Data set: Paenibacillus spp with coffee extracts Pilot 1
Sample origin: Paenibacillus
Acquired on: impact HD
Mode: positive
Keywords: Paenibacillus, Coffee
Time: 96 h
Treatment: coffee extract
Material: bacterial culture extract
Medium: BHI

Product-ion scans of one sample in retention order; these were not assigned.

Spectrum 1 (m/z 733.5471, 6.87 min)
m/z (Th) | RA
:-: | :-:
184.8685 | 1.2
186.9689 | 1.5
209.9194 | 1.7
228.9631 | 2.5
242.8273 | 1.8
284.7979 | 3.0
519.2639 | 1.5
542.1259 | 1.3
543.1121 | 2.0
733.5453 | 100.0

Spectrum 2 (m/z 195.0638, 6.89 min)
m/z (Th) | RA
:-: | :-:
83.0193 | 8.6
110.0354 | 21.2
123.0105 | 12.6
138.0350 | 100.0
195.0635 | 21.2

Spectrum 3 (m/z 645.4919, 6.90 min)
m/z (Th) | RA
:-: | :-:
184.8647 | 16.6
186.9775 | 4.0
196.9671 | 4.0
214.9475 | 2.8
228.9621 | 4.9
242.8294 | 3.1
254.9611 | 2.8
266.8767 | 5.2
346.7793 | 5.8
642.9193 | 2.9
643.4355 | 2.8
643.4806 | 3.5
643.5256 | 3.7
645.4906 | 100.0

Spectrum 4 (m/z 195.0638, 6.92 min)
m/z (Th) | RA
:-: | :-:
83.0197 | 8.6
109.0036 | 5.5
110.0358 | 23.8
123.0100 | 17.3
138.0350 | 100.0
195.0621 | 16.7

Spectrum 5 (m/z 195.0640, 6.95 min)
m/z (Th) | RA
:-: | :-:
83.0188 | 12.4
109.0031 | 6.4
110.0356 | 28.8
123.0094 | 17.3
138.0352 | 100.0
139.0370 | 4.2
195.0637 | 29.4

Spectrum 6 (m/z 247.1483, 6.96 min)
m/z (Th) | RA
:-: | :-:
83.0191 | 8.1
107.0234 | 13.6
124.0533 | 100.0
148.0576 | 27.7
165.0876 | 11.2
166.9811 | 4.7
184.8642 | 7.3

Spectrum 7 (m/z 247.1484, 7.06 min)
m/z (Th) | RA
:-: | :-:
107.0239 | 7.8
124.0536 | 100.0
125.0559 | 5.9
148.0569 | 22.3
165.0840 | 10.1
184.8633 | 4.8

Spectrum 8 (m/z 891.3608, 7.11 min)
m/z (Th) | RA
:-: | :-:
176.0400 | 1.3
184.8635 | 1.6
228.9623 | 2.0
268.9837 | 0.9
346.7763 | 1.2
415.1383 | 4.9
416.1387 | 2.2
686.4485 | 1.1
891.3589 | 100.0

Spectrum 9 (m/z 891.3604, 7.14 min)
m/z (Th) | RA
:-: | :-:
184.8645 | 0.6
228.9657 | 0.5
415.1330 | 5.3
416.1385 | 1.0
417.1441 | 0.6
499.1983 | 1.5
891.3599 | 100.0

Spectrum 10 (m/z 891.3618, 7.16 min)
m/z (Th) | RA
:-: | :-:
184.8647 | 0.7
209.9235 | 0.6
284.7974 | 0.7
415.1356 | 4.4
416.1403 | 1.7
499.2012 | 1.3
891.3585 | 100.0

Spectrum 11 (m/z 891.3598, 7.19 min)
m/z (Th) | RA
:-: | :-:
104.9550 | 3.3
184.8645 | 2.4
268.9810 | 3.5
284.8025 | 2.3
366.8047 | 2.0
415.1378 | 6.4
891.3593 | 100.0

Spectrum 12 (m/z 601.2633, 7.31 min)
m/z (Th) | RA
:-: | :-:
104.9564 | 7.9
172.9540 | 4.2
176.0375 | 4.6
184.8636 | 6.5
186.9705 | 10.0
228.9608 | 4.1
268.9832 | 4.7
308.8617 | 4.6
519.2573 | 100.0
520.2626 | 41.0
521.2620 | 8.8
599.5036 | 4.2

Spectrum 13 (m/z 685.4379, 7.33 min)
m/z (Th) | RA
:-: | :-:
184.8631 | 1.0
186.9709 | 1.0
209.9216 | 0.6
228.9652 | 0.5
266.8766 | 0.6
346.7789 | 0.5
519.2585 | 4.8
520.2589 | 1.8
685.4373 | 100.0

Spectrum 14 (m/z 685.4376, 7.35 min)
m/z (Th) | RA
:-: | :-:
104.9555 | 0.9
184.8627 | 0.9
186.9706 | 1.0
196.9706 | 0.6
519.2593 | 4.3
520.2610 | 2.2
685.4375 | 100.0

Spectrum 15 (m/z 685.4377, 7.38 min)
m/z (Th) | RA
:-: | :-:
184.8652 | 0.6
186.9715 | 0.8
228.9640 | 0.6
268.9855 | 0.8
519.2576 | 5.2
520.2676 | 1.3
685.4374 | 100.0

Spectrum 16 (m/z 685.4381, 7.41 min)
m/z (Th) | RA
:-: | :-:
104.9557 | 0.9
184.8654 | 0.8
186.9715 | 1.0
228.9661 | 0.6
266.8775 | 0.8
519.2563 | 5.5
520.2635 | 1.2
685.4371 | 100.0

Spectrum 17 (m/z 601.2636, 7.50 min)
m/z (Th) | RA
:-: | :-:
104.9556 | 10.4
176.0400 | 6.1
184.8651 | 7.6
186.9703 | 11.7
268.9822 | 4.2
519.2584 | 100.0
520.2611 | 36.1

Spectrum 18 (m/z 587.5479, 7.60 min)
m/z (Th) | RA
:-: | :-:
90.9375 | 0.8
104.9549 | 3.6
172.9525 | 0.9
176.0400 | 1.7
176.9859 | 1.0
184.8631 | 1.2
186.9720 | 2.0
268.9805 | 1.4
497.2681 | 0.9
519.2576 | 12.4
520.2585 | 4.3
521.2660 | 0.7
585.5300 | 1.1
587.5473 | 100.0

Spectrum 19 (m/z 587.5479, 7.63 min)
m/z (Th) | RA
:-: | :-:
104.9579 | 1.6
155.9859 | 0.8
172.9540 | 2.1
176.0395 | 2.1
184.8624 | 1.7
186.9703 | 3.1
196.9770 | 0.8
254.9601 | 0.8
266.8732 | 1.1
519.2607 | 10.8
520.2639 | 3.5
521.2615 | 0.9
585.5332 | 1.7
587.5475 | 100.0

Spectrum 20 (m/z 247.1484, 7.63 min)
m/z (Th) | RA
:-: | :-:
83.0208 | 7.9
107.0242 | 7.7
124.0536 | 100.0
125.0574 | 6.8
148.0567 | 37.8
165.0840 | 13.5
166.9805 | 6.3
189.0917 | 4.2

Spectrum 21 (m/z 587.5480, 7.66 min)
m/z (Th) | RA
:-: | :-:
104.9552 | 3.2
176.0395 | 2.4
184.8689 | 1.4
186.9707 | 3.0
196.9699 | 0.9
222.9526 | 0.8
268.9803 | 0.8
519.2573 | 12.5
520.2626 | 4.0
585.5383 | 2.1
587.5471 | 100.0

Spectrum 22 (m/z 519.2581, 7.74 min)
m/z (Th) | RA
:-: | :-:
104.9562 | 11.7
132.9562 | 1.4
172.9544 | 1.9
176.0416 | 2.5
184.8642 | 2.9
186.9691 | 3.1
205.0242 | 1.2
254.9638 | 1.2
371.1552 | 2.2
517.3573 | 1.7
519.2589 | 100.0

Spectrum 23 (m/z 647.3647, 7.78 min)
m/z (Th) | RA
:-: | :-:
104.9558 | 3.6
176.0421 | 2.8
184.8630 | 4.9
186.9701 | 7.9
228.9638 | 3.8
266.8766 | 2.4
268.9857 | 2.3
585.5359 | 1.8
608.4192 | 15.9
609.4268 | 7.5
644.5143 | 1.9
645.3578 | 2.1
645.5421 | 2.2
647.3660 | 100.0

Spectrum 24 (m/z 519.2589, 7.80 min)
m/z (Th) | RA
:-: | :-:
104.9563 | 14.5
107.9329 | 1.2
132.9551 | 1.2
172.9530 | 2.0
176.0381 | 2.6
184.8646 | 3.9
186.9720 | 2.7
196.9675 | 1.2
221.9540 | 1.4
437.1854 | 2.8
517.2880 | 1.2
517.3640 | 3.0
519.2598 | 100.0

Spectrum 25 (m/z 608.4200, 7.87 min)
m/z (Th) | RA
:-: | :-:
104.9553 | 5.2
172.9529 | 1.4
176.0387 | 1.4
176.9853 | 1.4
184.8620 | 2.5
186.9703 | 4.3
214.9452 | 1.3
228.9626 | 4.7
254.9663 | 2.2
268.9825 | 2.0
282.2636 | 1.3
605.4191 | 1.7
606.4307 | 1.4
608.4198 | 100.0

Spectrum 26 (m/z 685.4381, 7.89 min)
m/z (Th) | RA
:-: | :-:
104.9560 | 0.6
186.9689 | 0.9
519.2573 | 2.3
520.2642 | 0.9
647.3567 | 0.5
685.4373 | 100.0

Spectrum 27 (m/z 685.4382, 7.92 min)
m/z (Th) | RA
:-: | :-:
104.9551 | 0.6
186.9702 | 1.0
519.2597 | 1.7
520.2590 | 0.8
685.4377 | 100.0

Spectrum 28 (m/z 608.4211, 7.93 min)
m/z (Th) | RA
:-: | :-:
104.9567 | 14.0
156.9253 | 3.0
166.9779 | 3.1
184.8656 | 6.6
186.9708 | 12.6
214.9446 | 5.2
228.9650 | 4.5
254.9662 | 3.0
268.9807 | 5.7
310.2935 | 3.7
323.1464 | 4.0
585.5256 | 4.9
605.4299 | 4.9
608.4213 | 100.0

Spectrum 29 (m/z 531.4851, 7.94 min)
m/z (Th) | RA
:-: | :-:
104.9566 | 10.1
166.9767 | 2.0
172.9527 | 2.0
176.0396 | 4.5
184.8633 | 1.8
186.9697 | 6.9
196.9714 | 4.2
209.9216 | 3.0
214.9460 | 3.3
228.9639 | 3.0
235.9686 | 2.8
531.4832 | 100.0

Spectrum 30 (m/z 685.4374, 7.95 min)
m/z (Th) | RA
:-: | :-:
104.9548 | 0.8
186.9701 | 0.9
519.2593 | 2.3
520.2606 | 0.8
685.4370 | 100.0

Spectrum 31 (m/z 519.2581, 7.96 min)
m/z (Th) | RA
:-: | :-:
90.9359 | 1.5
104.9552 | 11.2
172.9520 | 2.5
176.0383 | 3.0
176.9896 | 1.8
184.8685 | 4.2
186.9697 | 5.7
196.9690 | 2.1
301.1977 | 1.4
517.3653 | 4.1
519.2571 | 100.0

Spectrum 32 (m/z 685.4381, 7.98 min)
m/z (Th) | RA
:-: | :-:
104.9555 | 0.7
186.9735 | 0.6
254.9675 | 0.5
268.9839 | 0.6
519.2604 | 2.3
685.4378 | 100.0

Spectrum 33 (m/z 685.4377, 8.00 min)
m/z (Th) | RA
:-: | :-:
104.9562 | 0.8
186.9718 | 0.7
519.2562 | 2.6
520.2611 | 0.7
685.4376 | 100.0

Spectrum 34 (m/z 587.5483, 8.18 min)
m/z (Th) | RA
:-: | :-:
90.9380 | 1.6
104.9565 | 6.0
166.9807 | 1.5
176.0422 | 1.6
184.8635 | 2.7
186.9697 | 4.4
209.9230 | 2.2
268.9839 | 2.0
437.1821 | 1.4
519.2558 | 13.9
520.2590 | 7.4
585.4455 | 13.1
585.5225 | 3.3
587.5479 | 100.0

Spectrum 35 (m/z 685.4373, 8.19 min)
m/z (Th) | RA
:-: | :-:
519.2604 | 0.5
685.4369 | 100.0

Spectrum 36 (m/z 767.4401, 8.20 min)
m/z (Th) | RA
:-: | :-:
102.0910 | 9.8
685.4368 | 100.0
686.4396 | 56.2
687.4399 | 10.8

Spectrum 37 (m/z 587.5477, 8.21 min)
m/z (Th) | RA
:-: | :-:
104.9561 | 7.2
166.9843 | 1.9
172.9516 | 4.8
176.0425 | 4.6
186.9710 | 3.6
196.9674 | 2.3
254.9608 | 3.4
318.9088 | 1.9
323.1534 | 1.8
519.2564 | 18.4
520.2617 | 11.8
585.4524 | 7.2
585.5332 | 4.2
587.5480 | 100.0

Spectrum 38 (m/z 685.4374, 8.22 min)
m/z (Th) | RA
:-: | :-:
685.4371 | 100.0

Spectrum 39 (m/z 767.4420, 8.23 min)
m/z (Th) | RA
:-: | :-:
102.0904 | 11.3
685.4377 | 100.0
686.4398 | 51.3
687.4432 | 12.0

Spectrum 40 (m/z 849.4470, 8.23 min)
m/z (Th) | RA
:-: | :-:
685.4373 | 100.0
686.4410 | 48.4
687.4449 | 10.8

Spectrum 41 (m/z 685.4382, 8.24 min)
m/z (Th) | RA
:-: | :-:
685.4378 | 100.0

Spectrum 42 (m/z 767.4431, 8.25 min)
m/z (Th) | RA
:-: | :-:
102.0909 | 8.4
685.4377 | 100.0
686.4415 | 50.7
687.4445 | 11.1

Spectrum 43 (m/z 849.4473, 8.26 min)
m/z (Th) | RA
:-: | :-:
104.9553 | 4.8
685.4376 | 100.0
686.4423 | 53.4
687.4431 | 11.6

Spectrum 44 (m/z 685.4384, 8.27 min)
m/z (Th) | RA
:-: | :-:
685.4384 | 100.0

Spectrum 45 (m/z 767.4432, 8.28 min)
m/z (Th) | RA
:-: | :-:
102.0910 | 8.1
685.4365 | 100.0
686.4408 | 48.8
687.4428 | 11.8

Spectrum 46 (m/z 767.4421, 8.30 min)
m/z (Th) | RA
:-: | :-:
102.0909 | 7.4
685.4377 | 100.0
686.4406 | 50.2
687.4446 | 11.2

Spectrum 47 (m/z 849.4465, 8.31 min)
m/z (Th) | RA
:-: | :-:
685.4387 | 100.0
686.4420 | 46.9
687.4442 | 10.1

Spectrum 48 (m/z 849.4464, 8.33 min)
m/z (Th) | RA
:-: | :-:
685.4373 | 100.0
686.4399 | 47.9
687.4449 | 11.3

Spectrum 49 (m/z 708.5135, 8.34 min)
m/z (Th) | RA
:-: | :-:
439.1977 | 13.8
440.2002 | 9.0
495.2639 | 100.0
496.2638 | 32.1
551.3253 | 94.3
552.3300 | 44.5
553.3309 | 8.3
607.3905 | 77.6
608.3954 | 37.8
609.3987 | 4.5
663.4542 | 55.6
664.4598 | 26.6
665.4608 | 7.9

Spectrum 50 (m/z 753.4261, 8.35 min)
m/z (Th) | RA
:-: | :-:
88.0728 | 6.5
685.4377 | 100.0
686.4407 | 50.8
687.4445 | 10.8

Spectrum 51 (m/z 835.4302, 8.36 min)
m/z (Th) | RA
:-: | :-:
685.4368 | 100.0
686.4404 | 50.7
687.4449 | 10.7

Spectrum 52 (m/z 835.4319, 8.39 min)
m/z (Th) | RA
:-: | :-:
685.4376 | 100.0
686.4420 | 49.1
687.4442 | 12.6

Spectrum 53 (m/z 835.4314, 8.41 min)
m/z (Th) | RA
:-: | :-:
685.4383 | 100.0
686.4417 | 46.8
687.4433 | 12.8

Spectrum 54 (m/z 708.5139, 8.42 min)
m/z (Th) | RA
:-: | :-:
439.1970 | 15.6
440.2012 | 10.0
495.2621 | 88.0
496.2657 | 47.1
497.2694 | 12.4
551.3259 | 100.0
552.3278 | 43.2
553.3364 | 10.4
607.3921 | 86.4
608.3944 | 46.0
609.4037 | 8.1
663.4550 | 59.4
664.4581 | 39.7
665.4603 | 7.4

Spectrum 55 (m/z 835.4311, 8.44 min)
m/z (Th) | RA
:-: | :-:
685.4371 | 100.0
686.4402 | 48.9
687.4441 | 11.3

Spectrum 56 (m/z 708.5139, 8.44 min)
m/z (Th) | RA
:-: | :-:
383.1300 | 4.1
439.1991 | 22.2
495.2640 | 93.0
496.2638 | 42.3
497.2721 | 5.2
551.3260 | 100.0
552.3311 | 32.7
553.3351 | 5.4
607.3900 | 70.5
608.3941 | 40.0
609.3947 | 7.2
663.4561 | 52.6
664.4557 | 29.1
665.4537 | 6.7

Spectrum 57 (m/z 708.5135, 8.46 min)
m/z (Th) | RA
:-: | :-:
186.9753 | 4.3
439.1986 | 22.5
495.2623 | 98.1
496.2704 | 25.7
497.2675 | 6.1
551.3271 | 100.0
552.3319 | 44.9
553.3287 | 11.2
607.3885 | 86.7
608.3936 | 36.0
609.3972 | 10.9
663.4552 | 56.1
664.4572 | 36.9
665.4649 | 8.7

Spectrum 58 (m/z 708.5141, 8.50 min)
m/z (Th) | RA
:-: | :-:
104.9562 | 9.2
176.0429 | 6.6
196.9689 | 7.5
439.1979 | 22.3
495.2625 | 100.0
496.2699 | 21.7
551.3259 | 97.7
552.3284 | 45.1
553.3344 | 11.3
607.3897 | 73.1
608.3987 | 28.3
609.3983 | 8.8
663.4545 | 55.1
664.4543 | 30.2

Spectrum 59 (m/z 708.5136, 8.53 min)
m/z (Th) | RA
:-: | :-:
104.9574 | 16.9
186.9735 | 9.4
439.1990 | 19.6
495.2608 | 100.0
496.2628 | 34.9
497.2678 | 11.3
551.3239 | 89.5
552.3328 | 34.8
559.5098 | 12.5
607.3932 | 62.2
608.3961 | 41.7
663.4565 | 57.6
664.4609 | 17.4
705.4420 | 13.5

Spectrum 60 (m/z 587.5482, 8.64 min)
m/z (Th) | RA
:-: | :-:
104.9557 | 5.1
186.9700 | 3.4
196.9682 | 2.1
519.2524 | 10.7
520.2598 | 4.9
585.4534 | 3.0
585.5345 | 15.8
587.5464 | 100.0
